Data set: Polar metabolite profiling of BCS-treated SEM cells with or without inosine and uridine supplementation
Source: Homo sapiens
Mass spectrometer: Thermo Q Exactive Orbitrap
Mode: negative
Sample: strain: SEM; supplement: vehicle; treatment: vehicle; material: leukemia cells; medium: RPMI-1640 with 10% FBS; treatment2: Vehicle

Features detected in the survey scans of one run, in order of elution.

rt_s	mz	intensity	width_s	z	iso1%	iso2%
836	90.971	1.9e4	14	-	-	-
837	293.053	7.4e4	26	-	-	-
837	394.943	5.7e4	64	-	-	-
837	187.072	3.3e4	23	-	-	-
837	184.980	2.9e4	84	-	-	-
837	465.052	2.7e4	17	-	-	-
837	116.008	2.3e4	25	-	-	-
837	198.972	2.2e4	10	-	-	-
837	153.993	2.1e4	14	-	-	-
837	207.014	1.8e4	7	-	-	-
839	315.036	6.0e4	30	-	-	-
839	182.110	4.2e4	23	-	-	-
839	213.085	3.4e4	23	-	-	-
839	181.993	2.9e4	32	-	-	-
839	276.016	2.3e4	30	-	-	-
839	210.983	2.1e4	46	-	-	-
840	183.113	8.6e5	25	-	-	-
840	131.084	7.3e5	17	1	6	-
840	145.015	6.0e5	18	-	-	-
840	195.087	2.8e5	28	-	-	-
840	154.063	1.0e5	166	-	-	-
840	156.079	9.3e4	24	-	-	-
840	205.095	7.6e4	26	-	-	-
840	174.103	4.8e4	24	-	-	-
840	245.087	3.3e4	31	-	-	-
840	185.119	2.5e4	96	-	-	-
840	165.090	2.2e4	10	-	-	-
840	254.919	2.0e4	16	-	-	-
841	235.079	1.0e5	31	-	-	-
841	301.050	5.5e4	26	-	-	-
841	303.062	2.6e4	16	-	-	-
841	253.077	2.5e4	11	-	-	-
841	138.943	1.6e4	16	-	-	-
842	178.061	1.1e5	28	-	-	-
842	208.986	5.7e4	66	-	-	-
842	333.019	2.8e4	20	-	-	-
842	173.113	2.4e4	13	-	-	-
842	88.012	2.0e4	8	-	-	-
842	136.005	1.8e4	13	-	-	-
843	174.109	2.1e5	28	-	-	-
843	138.095	1.5e5	22	-	-	-
843	377.036	4.6e4	28	-	-	-
843	211.061	3.6e4	26	-	-	-
843	210.932	2.9e4	20	-	-	-
843	173.083	2.8e4	113	-	-	-
843	188.021	2.7e4	38	-	-	-
843	182.994	2.5e4	17	-	-	-
843	293.063	2.0e4	18	-	-	-
843	166.024	1.9e4	10	-	-	-
843	319.048	1.9e4	17	-	-	-
845	369.198	8.6e4	19	-	-	-
845	231.063	2.4e4	26	-	-	-
846	442.932	1.0e5	23	-	-	-
846	379.206	5.4e4	17	-	-	-
846	391.180	3.4e4	20	-	-	-
846	282.993	3.4e4	75	-	-	-
846	196.091	2.8e4	20	-	-	-
846	297.047	2.7e4	19	-	-	-
846	394.755	2.1e4	18	-	-	-
847	116.930	7.0e5	72	-	-	-
847	138.021	4.3e5	18	-	-	-
847	254.015	9.4e4	90	-	-	-
847	274.950	7.9e4	42	-	-	-
847	114.935	3.7e4	49	-	-	-
847	290.945	3.1e4	16	-	-	-
847	335.026	2.8e4	22	-	-	-
847	562.972	2.5e4	28	-	-	-
847	459.041	2.3e4	11	-	-	-
848	286.912	2.4e4	32	-	-	-
849	259.046	1.8e5	18	1	11	-
849	263.041	2.7e4	12	-	-	-
849	251.470	2.2e4	11	-	-	-
849	341.109	2.2e4	12	-	-	-
849	156.003	2.1e4	13	-	-	-
849	199.026	2.1e4	35	-	-	-
849	214.072	2.0e4	12	-	-	-
849	445.062	1.9e4	12	-	-	-
851	135.031	1.2e6	74	-	-	-
851	80.965	5.5e5	10	-	-	-
851	273.942	7.1e4	54	-	-	-
851	196.904	5.3e4	66	-	-	-
851	136.893	4.2e4	41	-	-	-
851	207.015	3.3e4	22	-	-	-
851	216.993	2.8e4	29	-	-	-
851	197.997	2.7e4	18	-	-	-
851	199.955	2.2e4	24	-	-	-
851	381.031	2.1e4	14	-	-	-
851	125.037	2.1e4	40	-	-	-
851	243.180	2.1e4	29	-	-	-
851	179.036	2.0e4	13	-	-	-
851	302.928	2.0e4	12	-	-	-
852	112.989	2.6e5	23	-	-	-
852	277.056	1.7e5	19	1	13	-
852	117.930	8.4e4	57	-	-	-
852	149.010	5.9e4	14	-	-	-
852	261.025	2.8e4	23	-	-	-
852	198.987	2.8e4	105	-	-	-
852	178.015	2.7e4	46	-	-	-
852	77.969	1.9e4	7	-	-	-
852	504.930	1.7e4	13	-	-	-
853	270.976	4.2e4	18	-	-	-
853	151.041	3.5e4	69	-	-	-
853	256.940	3.0e4	36	-	-	-
853	288.987	2.4e4	20	-	-	-
854	254.982	7.1e5	19	1	7	5
854	195.907	1.8e5	169	-	-	-
854	112.939	3.8e4	18	-	-	-
854	228.000	3.1e4	81	-	-	-
854	94.977	2.8e4	17	-	-	-
854	127.041	2.5e4	76	-	-	-
854	135.046	2.0e4	30	-	-	-
855	128.037	7.0e5	8	-	-	-
855	150.021	2.7e4	31	-	-	-
855	310.902	2.2e4	16	-	-	-
855	368.966	1.8e4	11	-	-	-
857	365.994	2.4e4	37	-	-	-
857	315.000	2.2e4	7	-	-	-
857	132.032	1.9e4	7	-	-	-
857	391.982	1.7e4	10	-	-	-
857	260.918	1.6e4	10	-	-	-
858	119.000	2.3e5	14	-	-	-
858	252.966	3.8e4	19	-	-	-
858	609.096	2.4e4	26	-	-	-
858	415.052	1.7e4	18	-	-	-
859	394.999	3.2e4	18	-	-	-
859	185.010	2.7e4	22	-	-	-
859	190.984	2.6e4	13	-	-	-
859	468.958	1.8e4	18	-	-	-
860	343.030	2.7e4	11	-	-	-
860	142.016	2.6e4	151	-	-	-
860	325.911	1.6e4	11	-	-	-
861	177.093	2.4e4	31	-	-	-
861	127.078	2.1e4	13	-	-	-
863	194.907	1.1e6	174	-	-	-
863	128.037	6.5e5	13	-	-	-
863	192.912	6.6e4	53	-	-	-
863	210.041	2.6e4	77	-	-	-
863	143.917	2.5e4	57	-	-	-
864	145.015	5.4e5	16	-	-	-
864	272.883	2.7e5	161	-	-	-
864	507.062	7.4e4	35	-	-	-
864	193.025	3.0e4	137	-	-	-
864	293.997	2.5e4	117	-	-	-
864	121.001	1.9e4	19	-	-	-
864	116.008	1.9e4	10	-	-	-
864	209.010	1.6e4	10	-	-	-
865	80.965	5.4e5	10	-	-	-
865	138.021	3.8e5	5	-	-	-
865	373.041	1.4e5	14	1	17	-
865	240.871	2.8e4	39	-	-	-
865	153.993	2.5e4	22	-	-	-
865	290.945	2.4e4	21	-	-	-
865	138.943	1.9e4	8	-	-	-
865	311.880	1.8e4	16	-	-	-
865	260.929	1.7e4	31	-	-	-
865	417.048	1.7e4	6	-	-	-
866	291.953	5.8e4	115	-	-	-
866	139.016	3.0e4	83	-	-	-
866	170.996	2.3e4	8	-	-	-
866	176.896	2.0e4	12	-	-	-
866	163.063	1.7e4	24	-	-	-
866	191.025	1.5e4	8	-	-	-
867	292.891	2.3e4	13	-	-	-
867	321.001	2.1e4	20	-	-	-
867	102.020	1.8e4	18	-	-	-
867	77.970	1.8e4	8	-	-	-
870	80.965	5.6e5	8	-	-	-
870	130.089	1.8e4	16	-	-	-
871	313.020	2.5e4	16	-	-	-
871	188.021	1.8e4	19	-	-	-
872	112.989	2.2e5	6	-	-	-
872	180.031	2.8e4	13	-	-	-
872	445.062	2.2e4	18	-	-	-
872	291.036	2.1e4	13	-	-	-
872	207.031	1.9e4	15	-	-	-
872	287.953	1.6e4	13	-	-	-
874	273.883	6.4e4	69	-	-	-
874	274.880	3.0e4	169	-	-	-
874	291.008	2.7e4	144	-	-	-
874	206.047	2.6e4	38	-	-	-
874	197.997	2.5e4	23	-	-	-
874	90.971	2.0e4	15	-	-	-
874	360.860	1.9e4	8	-	-	-
875	138.021	4.4e5	8	-	-	-
875	356.026	5.4e4	22	-	-	-
875	286.912	2.4e4	29	-	-	-
875	103.040	2.1e4	15	-	-	-
875	156.003	2.0e4	35	-	-	-
875	136.005	1.9e4	8	-	-	-
875	317.015	1.8e4	7	-	-	-
875	533.078	1.8e4	13	-	-	-
875	213.187	1.7e4	13	-	-	-
875	385.041	1.6e4	22	-	-	-
876	112.989	2.2e5	8	-	-	-
876	398.967	2.7e4	27	-	-	-
876	276.016	2.2e4	16	-	-	-
876	419.047	2.2e4	22	-	-	-
876	261.061	1.9e4	33	-	-	-
877	398.956	2.8e4	39	-	-	-
877	380.906	1.6e4	22	-	-	-
877	215.003	1.6e4	9	-	-	-
878	125.901	2.6e4	31	-	-	-
878	431.046	1.7e4	15	-	-	-
880	381.970	6.7e4	29	-	-	-
880	310.902	3.4e4	27	-	-	-
880	94.030	2.7e4	143	-	-	-
880	99.020	2.6e4	62	-	-	-
880	116.008	2.0e4	12	-	-	-
880	236.005	2.0e4	16	-	-	-
880	492.931	1.8e4	11	-	-	-
880	176.896	1.8e4	7	-	-	-
880	225.005	1.8e4	17	-	-	-
880	184.026	1.7e4	11	-	-	-
880	309.046	1.7e4	11	-	-	-
881	128.037	5.6e5	7	-	-	-
881	145.015	4.9e5	8	-	-	-
881	175.018	6.3e4	51	-	-	-
881	384.003	5.0e4	17	-	-	-
881	494.889	4.7e4	32	-	-	-
881	395.000	3.1e4	7	-	-	-
881	242.961	3.0e4	69	-	-	-
881	168.031	2.5e4	93	-	-	-
881	264.899	1.9e4	27	-	-	-
881	487.200	1.8e4	6	-	-	-
881	313.931	1.7e4	10	-	-	-
882	210.034	2.6e4	24	-	-	-
882	199.955	2.2e4	32	-	-	-
882	468.958	2.0e4	32	-	-	-
882	149.047	1.8e4	12	-	-	-
882	336.869	1.8e4	15	-	-	-
882	257.030	1.8e4	15	-	-	-
882	207.016	1.7e4	7	-	-	-
882	130.089	1.7e4	6	-	-	-
883	127.005	4.8e5	25	-	-	-
883	369.003	3.7e4	16	-	-	-
883	330.980	2.5e4	12	-	-	-
883	209.977	2.4e4	24	-	-	-
883	163.989	1.8e4	11	-	-	-
884	128.037	6.4e5	10	-	-	-
884	145.015	5.2e5	22	-	-	-
884	112.989	2.1e5	6	-	-	-
884	150.021	2.4e4	66	-	-	-
884	243.180	2.2e4	21	-	-	-
884	155.990	2.2e4	28	-	-	-
884	317.015	1.9e4	17	-	-	-
886	254.982	7.0e5	16	1	6	5
886	229.977	4.4e5	28	1	8	-
886	185.988	2.0e5	27	-	-	-
886	305.015	2.8e4	22	-	-	-
886	394.757	2.0e4	27	-	-	-
887	238.892	2.7e4	35	-	-	-
887	285.025	2.4e4	11	-	-	-
887	164.029	2.1e4	16	-	-	-
887	127.078	2.0e4	39	-	-	-
887	391.982	1.9e4	6	-	-	-
887	90.971	1.8e4	17	-	-	-
888	125.901	2.6e4	28	-	-	-
888	379.052	2.5e4	12	-	-	-
888	258.894	1.9e4	12	-	-	-
888	207.012	1.8e4	12	-	-	-
888	237.004	1.7e4	7	-	-	-
889	164.985	3.2e4	84	-	-	-
889	222.983	2.8e4	15	-	-	-
889	151.052	2.0e4	22	-	-	-
891	128.037	6.3e5	23	-	-	-
891	112.989	2.2e5	5	-	-	-
891	377.036	2.6e4	22	-	-	-
891	197.997	2.6e4	22	-	-	-
891	398.966	2.4e4	11	-	-	-
891	144.977	2.0e4	15	-	-	-
891	126.906	1.8e4	32	-	-	-
892	99.009	3.9e5	19	-	-	-
892	111.010	3.6e5	7	-	-	-
892	479.068	4.8e4	24	-	-	-
892	257.924	4.6e4	175	-	-	-
892	245.039	2.1e4	28	-	-	-
892	131.073	1.8e4	12	-	-	-
892	407.902	1.6e4	12	-	-	-
892	223.029	1.5e4	10	-	-	-
893	197.959	4.6e4	230	-	-	-
893	314.006	2.7e4	64	-	-	-
893	287.041	2.6e4	19	-	-	-
893	241.036	2.0e4	35	-	-	-
893	341.109	2.0e4	36	-	-	-
893	321.046	1.9e4	10	-	-	-
893	118.928	1.7e4	15	-	-	-
894	156.945	2.3e4	16	-	-	-
894	337.898	1.9e4	17	-	-	-
894	229.994	1.8e4	6	-	-	-
895	112.989	2.2e5	6	-	-	-
895	124.005	2.0e4	12	-	-	-
897	138.021	4.3e5	36	-	-	-
897	503.048	2.4e4	12	-	-	-
897	181.993	2.1e4	42	-	-	-
897	163.078	1.6e4	5	-	-	-
898	379.992	2.2e4	21	-	-	-
898	297.047	1.9e4	30	-	-	-
899	80.965	5.6e5	18	-	-	-
899	299.913	1.6e4	13	-	-	-
899	244.987	1.5e4	8	-	-	-
900	155.000	1.9e5	135	-	-	-
900	394.944	4.0e4	6	-	-	-
900	180.031	2.9e4	28	-	-	-
900	216.993	2.5e4	32	-	-	-
900	231.973	2.2e4	25	-	-	-
901	135.031	1.1e6	57	-	-	-
901	510.886	6.4e4	17	-	-	-
901	259.921	3.9e4	34	-	-	-
901	311.880	2.1e4	21	-	-	-
901	177.093	1.9e4	8	-	-	-
901	234.922	1.8e4	8	-	-	-
903	378.988	1.4e5	17	-	-	-
903	508.926	3.6e4	18	-	-	-
903	411.183	3.5e4	22	-	-	-
903	275.979	3.1e4	27	-	-	-
903	368.966	2.9e4	29	-	-	-
903	115.008	1.9e4	19	-	-	-
903	182.015	1.7e4	19	-	-	-
903	132.032	1.6e4	16	-	-	-
904	212.973	1.3e5	24	-	-	-
904	167.977	1.0e5	23	-	-	-
904	207.013	3.7e4	11	-	-	-
904	410.738	3.4e4	27	-	-	-
904	102.742	3.4e4	23	-	-	-
904	325.911	2.8e4	24	-	-	-
904	292.982	2.8e4	17	-	-	-
904	454.923	2.7e4	19	-	-	-
904	336.869	2.4e4	22	-	-	-
904	199.098	1.9e4	27	-	-	-
904	241.965	1.9e4	12	-	-	-
905	322.980	1.1e5	28	-	-	-
905	432.942	6.6e4	19	-	-	-
905	427.958	3.5e4	27	-	-	-
905	170.997	3.4e4	38	-	-	-
905	130.052	2.5e4	29	-	-	-
905	153.994	2.5e4	12	-	-	-
905	488.936	2.2e4	7	-	-	-
905	219.940	2.1e4	29	-	-	-
905	169.099	2.0e4	11	-	-	-
905	250.145	2.0e4	17	-	-	-
905	156.945	1.9e4	17	-	-	-
905	169.088	1.5e4	15	-	-	-
906	136.005	2.2e4	23	-	-	-
906	194.902	2.0e4	26	-	-	-
906	138.972	1.6e4	6	-	-	-
907	127.005	4.5e5	36	-	-	-
907	413.958	2.2e5	23	1	17	-
907	367.974	4.4e4	123	-	-	-
907	153.993	3.2e4	63	-	-	-
907	161.037	2.4e4	88	-	-	-
907	276.016	2.4e4	28	-	-	-
907	188.021	1.7e4	11	-	-	-
907	166.052	1.6e4	19	-	-	-
909	225.004	2.7e4	38	-	-	-
909	414.951	2.7e4	15	-	-	-
909	323.984	1.9e4	9	-	-	-
909	137.045	1.8e4	19	-	-	-
909	477.051	1.8e4	13	-	-	-
909	152.986	1.7e4	9	-	-	-
909	129.023	1.6e4	8	-	-	-
910	96.960	5.9e5	5	-	-	-
910	145.015	4.2e5	13	-	-	-
910	99.009	3.6e5	6	-	-	-
910	112.989	2.1e5	12	-	-	-
910	426.954	2.1e5	25	-	-	-
910	268.046	6.0e4	23	-	-	-
910	175.018	4.7e4	24	-	-	-
910	410.996	4.4e4	11	-	-	-
910	533.058	3.5e4	21	-	-	-
910	309.916	3.0e4	147	-	-	-
910	335.902	2.7e4	27	-	-	-
910	121.001	1.8e4	23	-	-	-
910	168.980	1.7e4	21	-	-	-
910	363.037	1.5e4	12	-	-	-
911	80.965	5.3e5	11	-	-	-
911	220.937	5.6e4	193	-	-	-
911	280.903	4.1e4	127	-	-	-
911	125.037	2.3e4	43	-	-	-
911	177.093	2.3e4	10	-	-	-
911	360.888	2.2e4	43	-	-	-
911	302.928	2.1e4	10	-	-	-
911	118.928	2.0e4	11	-	-	-
912	228.999	1.0e5	18	-	-	-
912	297.917	2.8e4	34	-	-	-
912	227.999	2.0e4	11	-	-	-
912	243.180	1.8e4	13	-	-	-
914	83.025	2.2e4	17	-	-	-
914	124.005	2.0e4	10	-	-	-
914	380.863	2.0e4	15	-	-	-
914	213.988	1.8e4	7	-	-	-
914	327.180	1.5e4	10	-	-	-
915	112.989	1.9e5	9	-	-	-
915	358.880	3.4e4	67	-	-	-
915	226.182	2.9e4	12	-	-	-
915	317.015	2.6e4	24	-	-	-
915	197.997	2.3e4	16	-	-	-
915	186.115	1.9e4	9	-	-	-
916	138.021	4.3e5	37	-	-	-
916	271.987	1.6e5	19	-	-	-
916	365.994	4.1e4	34	-	-	-
